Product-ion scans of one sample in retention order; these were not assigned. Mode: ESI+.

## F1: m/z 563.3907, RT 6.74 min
563.3848 (18) 561.4048 (7) 561.2945 (3) 560.3894 (4) 507.3244 (3) 402.3482 (6) 401.3362 (6) 385.3350 (8) 384.3340 (47) 383.3289 (100) 383.2282 (5) 362.1884 (3) 323.1682 (4) 317.2532 (3) 285.2614 (3) 273.2531 (3) 253.1630 (4) 253.0379 (4) 219.2042 (4) 207.0437 (3) 202.1725 (3) 185.0796 (3) 175.1181 (6) 145.0390 (4) 133.0896 (4) 109.1023 (4) 95.0865 (5) 89.0484 (4)

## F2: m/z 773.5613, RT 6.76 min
773.5589 (100) 729.5408 (6) 592.3536 (4) 591.3725 (6) 591.3239 (5) 445.2315 (10) 371.2226 (6) 355.2887 (6) 355.2202 (4) 353.2121 (8) 327.1928 (5) 315.2976 (10) 309.1942 (6) 283.1654 (9) 271.2584 (9) 265.1596 (4) 227.2328 (7) 221.1407 (9) 219.1262 (4) 183.2091 (5) 177.1105 (18) 175.1001 (4) 161.1181 (5) 134.0906 (5) 133.0852 (17) 113.1200 (3) 89.0557 (6) 85.0952 (4)

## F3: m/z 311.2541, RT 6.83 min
311.2499 (100) 296.0880 (6) 295.2477 (5) 293.2518 (4) 293.2105 (6) 286.1194 (5) 275.2036 (3) 268.2918 (7) 230.1710 (3) 200.9715 (1) 194.1372 (6) 185.1308 (4) 169.0607 (3) 158.1142 (5) 141.0948 (6) 133.0841 (7) 95.0759 (5)

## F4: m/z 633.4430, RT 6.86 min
633.4466 (100) 631.4366 (5) 631.3867 (3) 631.2051 (2) 617.4254 (2) 591.3493 (2) 575.4136 (2) 575.3638 (2) 443.2524 (2) 431.2790 (2) 425.3606 (2) 414.3098 (2) 398.2722 (2) 363.1372 (2) 333.2901 (2) 331.1897 (2) 328.2415 (2) 319.1673 (3) 319.1433 (3) 301.2184 (2) 229.1233 (3) 169.1451 (2) 139.1115 (2) 135.0655 (2) 119.0556 (2) 118.0514 (2) 100.0270 (2) 91.0570 (2)

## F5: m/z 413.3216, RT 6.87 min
413.3171 (100) 411.3020 (5) 411.2205 (3) 394.1825 (2) 367.3357 (2) 356.2892 (2) 336.0730 (2) 321.1444 (2) 315.1605 (2) 287.0796 (2) 271.1846 (2) 263.2584 (3) 230.1306 (2) 223.1826 (3) 217.1595 (5) 207.2207 (2) 203.1136 (2) 201.1223 (3) 199.1392 (2) 189.1313 (3) 180.1801 (3) 177.1249 (3) 171.1224 (2) 157.1105 (2) 127.0780 (2) 121.0697 (2) 116.0832 (3) 111.0515 (2)

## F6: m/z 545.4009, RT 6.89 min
545.3960 (100) 543.3919 (6) 543.3080 (2) 528.4359 (1) 525.3123 (1) 493.3451 (1) 487.3379 (1) 417.1695 (1) 415.1637 (2) 407.3329 (1) 376.1746 (1) 372.2584 (1) 355.2667 (1) 346.2293 (1) 336.2474 (1) 322.2459 (1) 321.1102 (1) 291.2948 (1) 275.1097 (1) 251.1740 (2) 248.0367 (1) 229.1375 (2) 213.1072 (1) 206.1458 (1) 187.1172 (1) 173.1176 (1) 154.0764 (1) 119.0451 (1)

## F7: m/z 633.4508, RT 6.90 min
633.4529 (100) 631.4213 (3) 630.5146 (2) 630.4625 (2) 613.4224 (2) 575.4300 (2) 575.3888 (2) 454.3417 (2) 409.3560 (2) 337.2156 (2) 337.0916 (2) 335.1378 (1) 325.1357 (1) 317.2361 (1) 315.2188 (1) 315.1825 (2) 301.2013 (2) 295.2151 (2) 292.2119 (2) 291.1751 (2) 264.2208 (2) 263.2300 (2) 227.1333 (1) 189.1054 (2) 175.1168 (2) 148.0844 (2) 133.1086 (2) 128.1393 (2)

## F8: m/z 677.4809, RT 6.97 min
677.4785 (100) 675.4388 (2) 675.3710 (2) 674.4719 (2) 549.3085 (1) 505.2734 (2) 467.3010 (2) 435.2357 (2) 430.3008 (2) 389.2073 (2) 373.1899 (2) 366.1329 (13) 366.0524 (2) 365.1307 (50) 361.2644 (2) 351.0908 (2) 339.0706 (1) 338.1067 (4) 337.1019 (34) 327.1550 (1) 315.9176 (2) 295.2233 (2) 283.2191 (2) 196.0614 (2) 195.0992 (2) 133.0904 (3) 133.0752 (2) 97.0608 (1)

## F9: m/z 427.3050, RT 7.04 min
427.3029 (100) 425.3214 (10) 425.2292 (13) 411.3427 (19) 411.2865 (11) 408.2159 (10) 373.3058 (12) 300.2831 (10) 297.1273 (15) 289.3124 (9) 271.1458 (17) 269.1430 (10) 267.2048 (11) 224.1531 (9) 213.0480 (9) 195.0604 (30) 191.1839 (9) 189.1786 (12) 187.1129 (14) 185.0114 (12) 183.1749 (11) 183.1234 (10) 176.1553 (9) 163.1109 (26) 160.1096 (10) 159.1144 (13) 145.1086 (10) 135.1214 (14)

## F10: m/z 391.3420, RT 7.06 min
389.2918 (12) 387.1873 (14) 375.3218 (18) 374.2536 (23) 373.3178 (14) 334.3072 (13) 329.0786 (24) 321.0902 (15) 319.1503 (16) 310.0952 (18) 305.2150 (19) 265.2195 (17) 265.1270 (16) 263.2335 (13) 221.2267 (15) 196.1173 (19) 195.1223 (100) 185.0863 (12) 184.1419 (17) 178.1675 (22) 169.0835 (14) 167.0243 (13) 165.1623 (16) 151.1008 (17) 127.0691 (15) 107.0663 (20) 98.9872 (65) 89.0571 (13)

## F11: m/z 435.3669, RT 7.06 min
435.3701 (90) 433.2389 (18) 433.1946 (17) 421.3358 (21) 419.3218 (31) 419.2570 (18) 416.3323 (20) 415.3067 (35) 411.1228 (20) 398.3674 (16) 389.3023 (17) 384.2733 (16) 378.3206 (18) 354.1637 (20) 275.1887 (21) 271.2603 (21) 243.1772 (17) 239.1448 (100) 235.1321 (24) 221.1333 (21) 209.1326 (32) 177.1609 (23) 177.1086 (18) 167.0746 (17) 135.0864 (21) 135.0565 (23) 133.0865 (36) 97.0974 (28)

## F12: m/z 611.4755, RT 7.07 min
611.4678 (100) 609.4669 (24) 590.9999 (20) 507.2460 (18) 415.2517 (39) 405.3246 (26) 377.3282 (22) 327.2024 (37) 315.2166 (21) 313.2537 (19) 311.2570 (30) 297.2290 (27) 297.1791 (24) 295.2317 (18) 289.2150 (22) 283.1759 (17) 277.2034 (30) 267.1470 (20) 238.1681 (22) 207.1181 (18) 177.1100 (80) 170.1178 (23) 164.0781 (23) 163.0735 (44) 139.1100 (17) 133.0856 (66) 133.0373 (21) 96.0451 (17)

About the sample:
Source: Homo sapiens
MS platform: maXis
Study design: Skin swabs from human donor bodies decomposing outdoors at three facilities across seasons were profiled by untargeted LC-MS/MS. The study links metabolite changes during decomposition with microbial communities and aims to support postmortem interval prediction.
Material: skin swab
Treatment: decomposition of donor body outdoors
Method: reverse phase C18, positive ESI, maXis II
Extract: 80% methanol
Clinical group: deceased
Dataset: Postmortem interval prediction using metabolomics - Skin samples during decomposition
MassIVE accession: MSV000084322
